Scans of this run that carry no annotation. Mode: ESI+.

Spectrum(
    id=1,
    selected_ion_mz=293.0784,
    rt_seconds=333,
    peakList=[
    (97.066, 22),
    (99.078, 24),
    (109.104, 19),
    (135.085, 22),
    (139.070, 22),
    (147.079, 24),
    (231.211, 26),
    (249.107, 25),
    (291.195, 37),
    (293.077, 100)
]
)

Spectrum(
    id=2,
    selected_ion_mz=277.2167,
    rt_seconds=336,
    peakList=[
    (93.068, 65),
    (99.080, 74),
    (121.098, 88),
    (135.076, 64),
    (135.121, 86),
    (136.114, 66),
    (147.115, 67),
    (149.024, 92),
    (149.137, 100),
    (160.991, 84)
]
)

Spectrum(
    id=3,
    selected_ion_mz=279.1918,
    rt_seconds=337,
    peakList=[
    (137.132, 68),
    (139.117, 100),
    (141.124, 77),
    (147.118, 100),
    (159.109, 71),
    (168.068, 72),
    (205.098, 78),
    (243.103, 97),
    (258.020, 68),
    (261.221, 99)
]
)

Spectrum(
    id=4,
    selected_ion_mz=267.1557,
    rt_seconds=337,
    peakList=[
    (109.077, 8),
    (137.114, 12),
    (167.108, 8),
    (168.113, 11),
    (215.020, 7),
    (239.203, 6),
    (249.126, 8),
    (251.198, 8),
    (251.218, 7),
    (267.154, 100)
]
)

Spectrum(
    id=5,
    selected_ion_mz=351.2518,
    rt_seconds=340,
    peakList=[
    (99.077, 68),
    (121.100, 73),
    (147.083, 64),
    (148.989, 63),
    (151.103, 63),
    (243.205, 75),
    (277.215, 88),
    (327.150, 66),
    (335.250, 100),
    (349.247, 70)
]
)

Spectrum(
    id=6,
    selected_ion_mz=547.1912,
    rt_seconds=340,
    peakList=[
    (175.102, 4),
    (233.081, 14),
    (235.083, 5),
    (335.218, 4),
    (337.098, 100),
    (338.106, 17),
    (339.114, 4),
    (403.171, 4),
    (545.329, 12),
    (545.366, 6)
]
)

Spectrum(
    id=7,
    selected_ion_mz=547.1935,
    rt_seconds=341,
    peakList=[
    (233.080, 17),
    (234.019, 3),
    (242.147, 3),
    (291.170, 4),
    (337.102, 100),
    (337.238, 3),
    (338.100, 22),
    (339.111, 4),
    (545.339, 9),
    (545.379, 3)
]
)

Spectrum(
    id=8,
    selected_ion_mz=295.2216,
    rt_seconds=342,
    peakList=[
    (153.132, 9),
    (159.115, 9),
    (163.115, 18),
    (165.118, 14),
    (171.132, 8),
    (193.149, 9),
    (277.218, 21),
    (293.165, 11),
    (293.202, 10),
    (295.222, 100)
]
)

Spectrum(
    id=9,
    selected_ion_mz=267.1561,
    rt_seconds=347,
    peakList=[
    (167.179, 13),
    (185.159, 16),
    (194.144, 11),
    (203.178, 14),
    (205.200, 13),
    (223.204, 12),
    (231.211, 34),
    (250.214, 13),
    (251.202, 22),
    (267.156, 100)
]
)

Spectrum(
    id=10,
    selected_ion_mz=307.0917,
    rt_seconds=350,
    peakList=[
    (75.081, 6),
    (105.030, 8),
    (153.050, 4),
    (163.073, 17),
    (179.093, 4),
    (245.195, 5),
    (263.196, 4),
    (290.214, 5),
    (291.186, 8),
    (307.087, 100)
]
)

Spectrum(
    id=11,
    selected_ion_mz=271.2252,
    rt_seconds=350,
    peakList=[
    (111.065, 13),
    (143.104, 11),
    (149.127, 10),
    (167.101, 10),
    (189.151, 10),
    (207.206, 10),
    (208.179, 11),
    (247.231, 10),
    (253.195, 13),
    (271.223, 100)
]
)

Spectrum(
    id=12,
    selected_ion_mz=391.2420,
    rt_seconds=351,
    peakList=[
    (131.085, 64),
    (149.066, 70),
    (149.120, 87),
    (163.102, 66),
    (167.040, 100),
    (281.136, 71),
    (302.098, 60),
    (333.163, 77),
    (349.168, 57),
    (370.176, 57)
]
)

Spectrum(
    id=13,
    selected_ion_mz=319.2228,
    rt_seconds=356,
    peakList=[
    (131.088, 4),
    (150.054, 5),
    (177.163, 4),
    (181.125, 4),
    (279.244, 5),
    (301.180, 6),
    (301.214, 16),
    (302.235, 7),
    (317.193, 4),
    (319.223, 100)
]
)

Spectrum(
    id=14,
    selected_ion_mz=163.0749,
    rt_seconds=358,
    peakList=[
    (105.034, 38),
    (106.033, 5),
    (153.179, 1),
    (163.073, 100)
]
)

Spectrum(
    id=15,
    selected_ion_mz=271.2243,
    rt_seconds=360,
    peakList=[
    (97.096, 32),
    (111.086, 35),
    (113.094, 51),
    (143.108, 39),
    (151.092, 34),
    (157.127, 31),
    (165.133, 51),
    (217.191, 100),
    (225.230, 36),
    (253.217, 34)
]
)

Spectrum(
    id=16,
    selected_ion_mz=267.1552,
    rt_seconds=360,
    peakList=[
    (98.108, 13),
    (145.108, 16),
    (149.136, 11),
    (151.161, 12),
    (205.198, 16),
    (207.173, 16),
    (249.226, 13),
    (251.145, 13),
    (265.260, 11),
    (267.156, 100)
]
)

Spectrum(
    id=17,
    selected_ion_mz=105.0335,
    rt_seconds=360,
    peakList=[
    (105.011, 36),
    (105.034, 100)
]
)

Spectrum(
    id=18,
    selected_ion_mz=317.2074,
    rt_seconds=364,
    peakList=[
    (97.099, 4),
    (105.029, 9),
    (106.038, 5),
    (149.031, 16),
    (149.059, 58),
    (150.062, 22),
    (151.061, 5),
    (151.113, 4),
    (244.122, 5),
    (317.207, 100)
]
)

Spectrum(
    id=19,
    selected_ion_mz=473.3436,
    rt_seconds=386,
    peakList=[
    (89.066, 5),
    (113.131, 4),
    (133.084, 9),
    (177.106, 4),
    (195.123, 4),
    (261.101, 5),
    (265.139, 4),
    (373.724, 4),
    (471.304, 7),
    (473.341, 100)
]
)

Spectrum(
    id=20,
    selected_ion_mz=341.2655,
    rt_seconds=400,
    peakList=[
    (105.027, 11),
    (123.111, 5),
    (163.074, 100),
    (165.158, 7),
    (177.109, 5),
    (235.049, 6),
    (274.096, 6),
    (283.011, 5),
    (297.275, 5),
    (341.265, 90)
]
)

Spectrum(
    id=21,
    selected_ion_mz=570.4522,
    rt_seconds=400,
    peakList=[
    (89.058, 8),
    (133.087, 14),
    (177.109, 12),
    (371.179, 5),
    (371.219, 5),
    (553.388, 15),
    (553.430, 35),
    (554.432, 8),
    (555.398, 6),
    (570.455, 100)
]
)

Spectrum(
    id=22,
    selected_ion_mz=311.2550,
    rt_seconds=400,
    peakList=[
    (123.113, 4),
    (169.114, 6),
    (173.979, 4),
    (181.121, 4),
    (183.123, 4),
    (183.146, 4),
    (199.178, 5),
    (291.277, 3),
    (293.245, 16),
    (311.253, 100)
]
)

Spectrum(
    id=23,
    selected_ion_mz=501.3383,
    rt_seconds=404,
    peakList=[
    (109.067, 3),
    (219.126, 3),
    (293.210, 5),
    (411.281, 3),
    (443.276, 3),
    (443.330, 5),
    (459.318, 4),
    (499.302, 3),
    (499.351, 4),
    (501.338, 100)
]
)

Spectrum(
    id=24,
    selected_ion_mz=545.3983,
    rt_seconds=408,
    peakList=[
    (173.132, 44),
    (177.119, 42),
    (189.113, 43),
    (275.191, 43),
    (337.079, 65),
    (337.100, 100),
    (403.235, 42),
    (431.218, 44),
    (487.368, 89),
    (488.377, 70)
]
)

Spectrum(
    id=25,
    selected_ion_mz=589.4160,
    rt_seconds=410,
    peakList=[
    (173.094, 2),
    (277.076, 2),
    (289.265, 2),
    (395.346, 2),
    (409.346, 13),
    (410.314, 2),
    (410.350, 5),
    (531.365, 3),
    (573.387, 2),
    (589.416, 100)
]
)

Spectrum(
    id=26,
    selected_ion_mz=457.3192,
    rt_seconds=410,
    peakList=[
    (137.124, 2),
    (283.232, 2),
    (399.291, 2),
    (438.360, 2),
    (439.341, 2),
    (441.313, 2),
    (455.275, 3),
    (455.331, 3),
    (455.355, 3),
    (457.323, 100)
]
)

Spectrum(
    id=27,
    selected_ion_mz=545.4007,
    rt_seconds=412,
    peakList=[
    (195.135, 2),
    (201.172, 2),
    (233.086, 2),
    (263.053, 2),
    (295.225, 2),
    (337.100, 12),
    (338.111, 3),
    (374.130, 2),
    (543.338, 2),
    (545.399, 100)
]
)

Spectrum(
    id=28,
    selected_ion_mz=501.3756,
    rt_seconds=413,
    peakList=[
    (146.067, 2),
    (175.135, 2),
    (241.116, 2),
    (261.105, 3),
    (284.198, 2),
    (319.201, 3),
    (411.276, 2),
    (498.392, 2),
    (499.337, 2),
    (501.374, 100)
]
)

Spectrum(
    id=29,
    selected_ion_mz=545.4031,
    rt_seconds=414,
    peakList=[
    (95.079, 3),
    (145.109, 3),
    (225.179, 3),
    (245.147, 2),
    (263.044, 2),
    (337.094, 20),
    (487.319, 4),
    (509.305, 2),
    (543.384, 4),
    (545.400, 100)
]
)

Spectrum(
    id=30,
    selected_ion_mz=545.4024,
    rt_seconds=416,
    peakList=[
    (233.073, 4),
    (261.118, 4),
    (267.120, 2),
    (337.107, 12),
    (338.099, 6),
    (375.172, 2),
    (487.360, 2),
    (543.297, 2),
    (543.377, 3),
    (545.401, 100)
]
)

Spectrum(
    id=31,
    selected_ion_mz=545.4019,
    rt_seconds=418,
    peakList=[
    (156.075, 2),
    (217.179, 2),
    (239.191, 2),
    (267.117, 2),
    (337.103, 15),
    (338.095, 2),
    (385.222, 2),
    (485.324, 2),
    (543.346, 4),
    (545.401, 100)
]
)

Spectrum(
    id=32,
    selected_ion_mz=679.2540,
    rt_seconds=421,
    peakList=[
    (337.105, 46),
    (338.102, 8),
    (339.105, 2),
    (365.135, 100),
    (366.137, 22),
    (367.147, 4),
    (369.283, 2),
    (677.330, 4),
    (677.363, 6),
    (677.479, 91)
]
)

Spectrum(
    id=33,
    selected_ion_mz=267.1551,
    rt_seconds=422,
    peakList=[
    (97.091, 12),
    (222.140, 15),
    (245.023, 12),
    (248.914, 15),
    (249.217, 8),
    (267.157, 100)
]
)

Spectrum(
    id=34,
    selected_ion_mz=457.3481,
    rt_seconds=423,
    peakList=[
    (139.111, 4),
    (200.158, 2),
    (245.222, 4),
    (299.254, 2),
    (311.198, 2),
    (325.277, 5),
    (455.226, 2),
    (455.313, 7),
    (455.344, 11),
    (457.344, 100)
]
)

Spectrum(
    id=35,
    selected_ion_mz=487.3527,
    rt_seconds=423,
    peakList=[
    (109.090, 7),
    (123.046, 9),
    (127.077, 7),
    (164.152, 9),
    (218.144, 8),
    (249.193, 7),
    (307.266, 11),
    (325.207, 8),
    (485.335, 20),
    (487.358, 100)
]
)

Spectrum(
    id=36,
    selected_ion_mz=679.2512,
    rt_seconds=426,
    peakList=[
    (243.091, 2),
    (337.104, 62),
    (338.040, 2),
    (338.080, 6),
    (338.104, 8),
    (365.053, 5),
    (365.134, 100),
    (366.142, 27),
    (367.140, 3),
    (677.470, 33)
]
)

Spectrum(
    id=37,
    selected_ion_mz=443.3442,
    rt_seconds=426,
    peakList=[
    (151.035, 35),
    (169.077, 35),
    (183.117, 100),
    (233.078, 80),
    (234.082, 35),
    (339.261, 41),
    (427.310, 40),
    (427.345, 35),
    (441.313, 64),
    (441.364, 46)
]
)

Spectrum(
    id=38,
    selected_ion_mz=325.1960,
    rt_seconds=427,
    peakList=[
    (99.042, 7),
    (141.086, 10),
    (161.114, 6),
    (211.046, 6),
    (224.158, 7),
    (229.167, 7),
    (283.258, 6),
    (307.189, 6),
    (307.265, 6),
    (325.195, 100)
]
)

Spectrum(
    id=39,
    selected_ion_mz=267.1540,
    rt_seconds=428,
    peakList=[
    (207.210, 12),
    (209.109, 5),
    (231.214, 7),
    (249.140, 9),
    (249.226, 15),
    (265.126, 7),
    (267.155, 100)
]
)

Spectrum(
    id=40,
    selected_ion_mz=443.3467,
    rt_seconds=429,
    peakList=[
    (187.100, 66),
    (203.181, 57),
    (233.078, 100),
    (233.184, 67),
    (251.078, 54),
    (270.180, 65),
    (379.299, 61),
    (411.345, 70),
    (425.348, 98),
    (441.344, 66)
]
)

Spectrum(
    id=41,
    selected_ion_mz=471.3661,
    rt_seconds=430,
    peakList=[
    (153.075, 9),
    (189.116, 17),
    (203.180, 9),
    (223.166, 8),
    (234.076, 8),
    (261.102, 10),
    (340.252, 11),
    (455.299, 10),
    (455.348, 18),
    (471.365, 100)
]
)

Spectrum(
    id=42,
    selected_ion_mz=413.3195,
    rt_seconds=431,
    peakList=[
    (157.099, 6),
    (173.100, 6),
    (237.160, 6),
    (253.221, 6),
    (261.124, 5),
    (263.240, 6),
    (395.286, 5),
    (397.339, 12),
    (411.348, 13),
    (413.317, 100)
]
)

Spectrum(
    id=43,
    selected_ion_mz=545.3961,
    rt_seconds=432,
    peakList=[
    (177.156, 3),
    (233.076, 6),
    (241.071, 3),
    (337.040, 4),
    (337.101, 46),
    (338.099, 6),
    (415.201, 4),
    (429.282, 4),
    (543.368, 6),
    (545.398, 100)
]
)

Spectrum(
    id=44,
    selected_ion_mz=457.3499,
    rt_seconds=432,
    peakList=[
    (208.145, 8),
    (245.156, 9),
    (271.148, 10),
    (409.344, 10),
    (423.313, 9),
    (439.273, 12),
    (439.369, 11),
    (441.327, 10),
    (455.347, 10),
    (457.353, 100)
]
)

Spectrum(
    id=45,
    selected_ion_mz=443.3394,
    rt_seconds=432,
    peakList=[
    (147.125, 11),
    (173.116, 11),
    (177.027, 11),
    (233.071, 25),
    (279.236, 13),
    (389.179, 11),
    (426.330, 14),
    (441.308, 19),
    (441.342, 26),
    (443.337, 100)
]
)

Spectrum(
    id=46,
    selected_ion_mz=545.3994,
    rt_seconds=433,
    peakList=[
    (94.065, 11),
    (175.144, 10),
    (233.078, 22),
    (315.188, 11),
    (333.194, 14),
    (337.104, 76),
    (338.106, 15),
    (507.321, 15),
    (543.358, 11),
    (545.397, 100)
]
)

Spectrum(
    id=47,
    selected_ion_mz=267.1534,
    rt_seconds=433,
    peakList=[
    (151.146, 7),
    (175.148, 5),
    (248.198, 5),
    (267.155, 100)
]
)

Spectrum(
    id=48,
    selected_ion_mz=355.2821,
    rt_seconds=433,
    peakList=[
    (100.079, 74),
    (121.089, 69),
    (131.079, 65),
    (141.130, 100),
    (177.173, 54),
    (223.039, 53),
    (313.275, 62),
    (319.225, 53),
    (331.303, 54),
    (353.271, 88)
]
)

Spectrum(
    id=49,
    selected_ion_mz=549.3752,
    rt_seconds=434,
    peakList=[
    (200.098, 5),
    (233.076, 8),
    (243.133, 5),
    (263.144, 4),
    (337.100, 51),
    (338.111, 18),
    (365.130, 5),
    (546.397, 7),
    (547.357, 6),
    (549.372, 100)
]
)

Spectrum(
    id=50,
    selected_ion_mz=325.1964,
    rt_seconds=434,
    peakList=[
    (107.089, 88),
    (261.241, 69),
    (277.256, 28),
    (285.283, 100),
    (307.260, 67),
    (312.750, 31)
]
)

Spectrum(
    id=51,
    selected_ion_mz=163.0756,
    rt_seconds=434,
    peakList=[
    (105.033, 33),
    (163.075, 100)
]
)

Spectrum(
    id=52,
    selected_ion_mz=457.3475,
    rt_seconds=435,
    peakList=[
    (137.127, 10),
    (140.071, 10),
    (165.082, 11),
    (191.168, 10),
    (229.195, 10),
    (271.134, 11),
    (421.353, 16),
    (439.355, 10),
    (455.356, 94),
    (457.352, 100)
]
)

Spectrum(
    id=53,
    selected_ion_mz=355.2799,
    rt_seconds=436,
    peakList=[
    (97.064, 46),
    (116.074, 50),
    (131.064, 53),
    (145.020, 47),
    (222.054, 69),
    (331.304, 100),
    (332.303, 79),
    (335.228, 58),
    (337.266, 59),
    (353.275, 44)
]
)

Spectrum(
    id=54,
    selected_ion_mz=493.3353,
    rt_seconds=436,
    peakList=[
    (135.074, 6),
    (197.090, 7),
    (235.949, 6),
    (245.190, 8),
    (253.162, 8),
    (429.324, 8),
    (463.268, 8),
    (491.312, 27),
    (491.352, 8),
    (493.328, 100)
]
)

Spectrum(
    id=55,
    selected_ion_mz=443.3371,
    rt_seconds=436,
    peakList=[
    (135.116, 11),
    (159.116, 10),
    (211.208, 10),
    (225.156, 12),
    (269.228, 11),
    (408.315, 11),
    (427.326, 25),
    (441.293, 12),
    (441.321, 17),
    (443.340, 100)
]
)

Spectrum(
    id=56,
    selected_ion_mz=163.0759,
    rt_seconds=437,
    peakList=[
    (105.030, 100),
    (106.021, 30)
]
)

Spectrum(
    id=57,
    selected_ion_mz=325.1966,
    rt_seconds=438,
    peakList=[
    (95.079, 16),
    (149.131, 13),
    (171.149, 15),
    (177.161, 13),
    (193.047, 10),
    (199.135, 9),
    (213.188, 12),
    (269.122, 13),
    (299.171, 11),
    (325.194, 100)
]
)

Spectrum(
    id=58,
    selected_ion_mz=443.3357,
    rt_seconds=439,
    peakList=[
    (134.043, 23),
    (177.121, 19),
    (187.149, 21),
    (223.147, 19),
    (233.074, 22),
    (259.200, 20),
    (325.216, 20),
    (343.180, 30),
    (427.320, 39),
    (441.316, 100)
]
)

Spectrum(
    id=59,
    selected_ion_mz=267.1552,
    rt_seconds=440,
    peakList=[
    (153.992, 11),
    (267.155, 100)
]
)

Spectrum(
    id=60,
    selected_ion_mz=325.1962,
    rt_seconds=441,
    peakList=[
    (147.112, 12),
    (155.187, 13),
    (187.157, 10),
    (192.172, 14),
    (203.125, 10),
    (238.103, 6),
    (307.254, 8),
    (307.283, 7),
    (323.190, 9),
    (325.194, 100)
]
)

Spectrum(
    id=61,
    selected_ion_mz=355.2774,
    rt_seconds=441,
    peakList=[
    (97.082, 6),
    (129.071, 6),
    (203.176, 7),
    (265.244, 7),
    (313.290, 7),
    (331.297, 11),
    (332.307, 7),
    (338.289, 7),
    (353.262, 8),
    (355.280, 100)
]
)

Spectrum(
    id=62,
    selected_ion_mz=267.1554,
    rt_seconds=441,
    peakList=[
    (95.087, 8),
    (237.122, 9),
    (249.104, 8),
    (249.153, 9),
    (267.155, 100)
]
)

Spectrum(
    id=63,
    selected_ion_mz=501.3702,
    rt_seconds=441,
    peakList=[
    (192.141, 8),
    (223.027, 8),
    (223.075, 10),
    (245.140, 8),
    (261.034, 9),
    (262.101, 9),
    (375.183, 10),
    (403.228, 10),
    (460.305, 9),
    (501.372, 100)
]
)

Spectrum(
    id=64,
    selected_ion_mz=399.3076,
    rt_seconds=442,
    peakList=[
    (189.162, 8),
    (311.185, 9),
    (341.280, 18),
    (363.280, 9),
    (363.324, 8),
    (379.328, 16),
    (380.306, 11),
    (381.258, 8),
    (397.288, 23),
    (399.311, 100)
]
)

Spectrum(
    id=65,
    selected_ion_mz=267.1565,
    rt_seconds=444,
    peakList=[
    (126.128, 100),
    (139.075, 69),
    (163.102, 73),
    (179.175, 84),
    (265.280, 57)
]
)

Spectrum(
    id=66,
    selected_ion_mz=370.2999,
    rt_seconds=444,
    peakList=[
    (105.075, 52),
    (121.093, 49),
    (130.032, 71),
    (158.106, 40),
    (165.120, 46),
    (208.218, 47),
    (216.182, 50),
    (308.268, 50),
    (368.359, 100)
]
)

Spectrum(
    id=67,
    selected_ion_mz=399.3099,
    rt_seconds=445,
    peakList=[
    (147.122, 8),
    (194.158, 6),
    (197.107, 6),
    (215.034, 6),
    (221.119, 7),
    (269.227, 6),
    (283.261, 7),
    (355.238, 8),
    (397.285, 23),
    (399.307, 100)
]
)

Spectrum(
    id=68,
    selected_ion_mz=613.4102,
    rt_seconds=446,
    peakList=[
    (95.081, 100),
    (185.123, 43),
    (246.143, 36),
    (279.240, 81),
    (314.268, 34),
    (335.141, 36),
    (399.274, 53),
    (580.329, 36),
    (597.452, 40),
    (610.370, 35)
]
)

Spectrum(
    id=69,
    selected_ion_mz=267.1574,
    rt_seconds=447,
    peakList=[
    (111.120, 100),
    (161.120, 66),
    (192.980, 66),
    (209.114, 89),
    (221.227, 48),
    (223.152, 29),
    (251.092, 69)
]
)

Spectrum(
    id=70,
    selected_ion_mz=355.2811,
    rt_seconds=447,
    peakList=[
    (131.072, 46),
    (189.116, 42),
    (191.140, 40),
    (198.128, 57),
    (222.056, 40),
    (253.198, 47),
    (259.193, 43),
    (332.298, 83),
    (353.220, 45),
    (353.275, 100)
]
)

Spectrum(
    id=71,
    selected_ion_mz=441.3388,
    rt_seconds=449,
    peakList=[
    (171.076, 57),
    (189.100, 55),
    (233.073, 66),
    (239.164, 61),
    (288.169, 50),
    (293.209, 79),
    (383.322, 60),
    (405.337, 66),
    (423.334, 100),
    (439.308, 73)
]
)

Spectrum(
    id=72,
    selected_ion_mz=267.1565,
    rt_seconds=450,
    peakList=[
    (155.105, 85),
    (157.116, 77),
    (222.193, 100),
    (225.111, 74),
    (233.228, 51),
    (265.138, 42)
]
)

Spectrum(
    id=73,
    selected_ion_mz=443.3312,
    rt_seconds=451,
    peakList=[
    (93.071, 70),
    (203.150, 44),
    (275.284, 52),
    (385.314, 44),
    (405.359, 53),
    (423.360, 100),
    (427.335, 64),
    (441.276, 52),
    (441.338, 71),
    (441.371, 60)
]
)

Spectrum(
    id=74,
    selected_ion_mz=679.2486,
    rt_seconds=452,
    peakList=[
    (157.122, 2),
    (337.105, 50),
    (338.113, 12),
    (365.136, 100),
    (366.014, 2),
    (366.136, 18),
    (367.147, 4),
    (448.276, 2),
    (676.468, 4),
    (677.429, 4)
]
)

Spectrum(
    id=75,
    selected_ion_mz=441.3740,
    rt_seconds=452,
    peakList=[
    (95.086, 95),
    (123.115, 55),
    (137.132, 79),
    (173.135, 58),
    (175.160, 62),
    (189.158, 86),
    (271.237, 65),
    (405.362, 58),
    (423.353, 100),
    (425.319, 77)
]
)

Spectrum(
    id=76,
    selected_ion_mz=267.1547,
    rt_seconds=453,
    peakList=[
    (111.070, 15),
    (111.085, 7),
    (220.221, 9),
    (251.242, 9),
    (265.149, 5),
    (267.158, 100)
]
)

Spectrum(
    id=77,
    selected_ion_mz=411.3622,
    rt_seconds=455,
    peakList=[
    (109.105, 53),
    (145.113, 55),
    (157.092, 68),
    (159.121, 100),
    (189.157, 69),
    (255.184, 52),
    (295.236, 52),
    (393.340, 75),
    (394.345, 73),
    (394.370, 78)
]
)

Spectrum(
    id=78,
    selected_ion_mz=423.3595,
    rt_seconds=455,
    peakList=[
    (109.101, 23),
    (121.102, 30),
    (161.130, 24),
    (173.121, 42),
    (179.149, 23),
    (187.144, 29),
    (244.212, 30),
    (269.238, 26),
    (405.343, 42),
    (423.354, 100)
]
)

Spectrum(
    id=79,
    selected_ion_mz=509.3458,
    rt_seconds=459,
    peakList=[
    (195.057, 8),
    (245.168, 7),
    (249.109, 10),
    (283.178, 7),
    (485.355, 7),
    (491.338, 9),
    (507.292, 15),
    (507.366, 19),
    (507.411, 7),
    (509.339, 100)
]
)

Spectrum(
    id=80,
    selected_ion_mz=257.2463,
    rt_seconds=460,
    peakList=[
    (85.089, 6),
    (139.083, 3),
    (153.128, 6),
    (155.078, 2),
    (163.086, 7),
    (187.166, 11),
    (202.104, 5),
    (215.178, 3),
    (237.213, 5),
    (257.244, 100)
]
)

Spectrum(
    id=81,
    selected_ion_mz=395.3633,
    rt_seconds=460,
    peakList=[
    (105.062, 84),
    (118.069, 65),
    (145.096, 97),
    (148.108, 64),
    (158.106, 100),
    (203.184, 77),
    (255.195, 100),
    (289.232, 71),
    (328.162, 81),
    (329.307, 66)
]
)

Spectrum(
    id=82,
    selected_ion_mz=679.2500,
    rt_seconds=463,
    peakList=[
    (97.064, 4),
    (204.055, 2),
    (337.102, 50),
    (338.110, 13),
    (365.134, 100),
    (366.132, 19),
    (367.142, 4),
    (389.254, 2),
    (677.428, 5)
]
)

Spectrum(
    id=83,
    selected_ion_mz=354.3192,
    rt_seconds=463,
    peakList=[
    (99.064, 54),
    (101.045, 50),
    (183.141, 46),
    (222.016, 50),
    (253.298, 52),
    (270.242, 75),
    (320.315, 57),
    (331.301, 100),
    (335.298, 54),
    (349.321, 50)
]
)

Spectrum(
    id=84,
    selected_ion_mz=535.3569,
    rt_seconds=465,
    peakList=[
    (113.063, 53),
    (235.147, 39),
    (303.305, 40),
    (314.282, 37),
    (335.215, 41),
    (399.218, 37),
    (503.380, 44),
    (519.396, 53),
    (533.312, 67),
    (533.384, 100)
]
)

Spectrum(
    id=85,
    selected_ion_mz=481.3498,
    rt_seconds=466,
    peakList=[
    (169.083, 39),
    (177.161, 38),
    (225.058, 29),
    (227.127, 29),
    (233.124, 37),
    (279.189, 31),
    (363.244, 31),
    (439.321, 30),
    (479.301, 47),
    (479.339, 100)
]
)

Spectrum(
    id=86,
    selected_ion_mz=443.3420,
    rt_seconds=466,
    peakList=[
    (95.088, 64),
    (215.180, 76),
    (243.158, 63),
    (299.232, 85),
    (313.254, 63),
    (325.261, 56),
    (409.344, 79),
    (427.341, 94),
    (441.306, 73),
    (441.345, 100)
]
)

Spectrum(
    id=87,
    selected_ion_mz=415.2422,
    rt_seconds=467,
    peakList=[
    (107.089, 21),
    (159.115, 21),
    (162.028, 23),
    (171.117, 23),
    (195.179, 23),
    (285.194, 31),
    (301.259, 23),
    (379.342, 22),
    (413.272, 48),
    (415.248, 100)
]
)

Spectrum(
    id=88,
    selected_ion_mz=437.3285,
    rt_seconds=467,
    peakList=[
    (135.120, 31),
    (139.111, 35),
    (162.133, 32),
    (171.095, 32),
    (241.193, 40),
    (263.240, 37),
    (300.222, 33),
    (311.268, 100),
    (312.276, 54),
    (435.325, 45)
]
)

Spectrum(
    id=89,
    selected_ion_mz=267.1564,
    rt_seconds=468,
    peakList=[
    (82.077, 6),
    (142.133, 6),
    (190.000, 8),
    (248.242, 4),
    (250.148, 7),
    (251.202, 10),
    (265.142, 4),
    (265.245, 6),
    (267.154, 100)
]
)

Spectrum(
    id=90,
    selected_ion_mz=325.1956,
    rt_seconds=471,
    peakList=[
    (93.071, 14),
    (177.099, 16),
    (265.252, 19),
    (267.043, 8),
    (267.154, 10),
    (269.132, 9),
    (307.233, 10),
    (308.257, 14),
    (323.240, 10),
    (325.194, 100)
]
)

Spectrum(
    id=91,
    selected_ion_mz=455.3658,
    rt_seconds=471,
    peakList=[
    (93.048, 91),
    (167.106, 74),
    (183.136, 80),
    (199.156, 91),
    (233.135, 79),
    (237.035, 84),
    (299.253, 95),
    (314.229, 81),
    (437.343, 100),
    (453.317, 91)
]
)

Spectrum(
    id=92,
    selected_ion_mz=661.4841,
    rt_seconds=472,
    peakList=[
    (99.084, 7),
    (117.086, 10),
    (157.115, 6),
    (175.130, 6),
    (262.069, 6),
    (263.140, 7),
    (333.146, 6),
    (599.435, 6),
    (659.440, 6),
    (661.489, 100)
]
)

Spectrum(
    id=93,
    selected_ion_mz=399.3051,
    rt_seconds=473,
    peakList=[
    (91.058, 13),
    (95.052, 12),
    (127.110, 13),
    (149.132, 15),
    (241.202, 10),
    (346.194, 12),
    (381.301, 12),
    (396.361, 10),
    (397.162, 11),
    (399.306, 100)
]
)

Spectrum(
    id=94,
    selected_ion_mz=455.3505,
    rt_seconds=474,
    peakList=[
    (192.154, 16),
    (203.135, 15),
    (237.148, 15),
    (245.221, 14),
    (410.226, 19),
    (413.390, 20),
    (417.302, 14),
    (453.276, 15),
    (453.324, 24),
    (455.345, 100)
]
)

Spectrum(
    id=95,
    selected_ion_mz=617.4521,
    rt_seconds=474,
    peakList=[
    (198.139, 19),
    (262.132, 20),
    (307.150, 26),
    (317.169, 40),
    (337.208, 21),
    (430.294, 21),
    (453.302, 19),
    (517.461, 19),
    (615.333, 26),
    (615.439, 100)
]
)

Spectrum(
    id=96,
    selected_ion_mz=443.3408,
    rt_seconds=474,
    peakList=[
    (121.095, 13),
    (139.078, 13),
    (187.146, 12),
    (196.181, 12),
    (233.074, 14),
    (287.200, 20),
    (409.340, 12),
    (425.322, 16),
    (441.363, 12),
    (443.334, 100)
]
)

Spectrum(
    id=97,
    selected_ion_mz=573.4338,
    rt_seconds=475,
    peakList=[
    (221.106, 4),
    (262.148, 5),
    (337.053, 5),
    (337.109, 17),
    (338.108, 6),
    (365.129, 21),
    (366.141, 5),
    (571.359, 6),
    (571.405, 6),
    (573.431, 100)
]
)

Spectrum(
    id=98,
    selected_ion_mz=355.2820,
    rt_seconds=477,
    peakList=[
    (83.084, 68),
    (131.089, 46),
    (185.130, 68),
    (213.168, 54),
    (222.043, 56),
    (313.308, 41),
    (331.302, 100),
    (332.272, 44),
    (332.302, 64),
    (353.211, 58)
]
)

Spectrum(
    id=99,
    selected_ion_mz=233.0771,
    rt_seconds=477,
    peakList=[
    (123.111, 6),
    (157.084, 6),
    (172.027, 6),
    (233.078, 100)
]
)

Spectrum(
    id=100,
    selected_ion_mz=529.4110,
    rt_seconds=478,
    peakList=[
    (105.077, 13),
    (133.075, 12),
    (153.043, 17),
    (190.104, 16),
    (195.108, 18),
    (209.079, 14),
    (232.179, 13),
    (251.054, 20),
    (513.421, 14),
    (529.412, 100)
]
)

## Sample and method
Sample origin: Homo sapiens
Mass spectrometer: maXis
This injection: treatment: decomposition of donor body outdoors; clinical group: deceased; material: skin swab; extract: 80% methanol; method: reverse phase C18, positive ESI, maXis II
Project: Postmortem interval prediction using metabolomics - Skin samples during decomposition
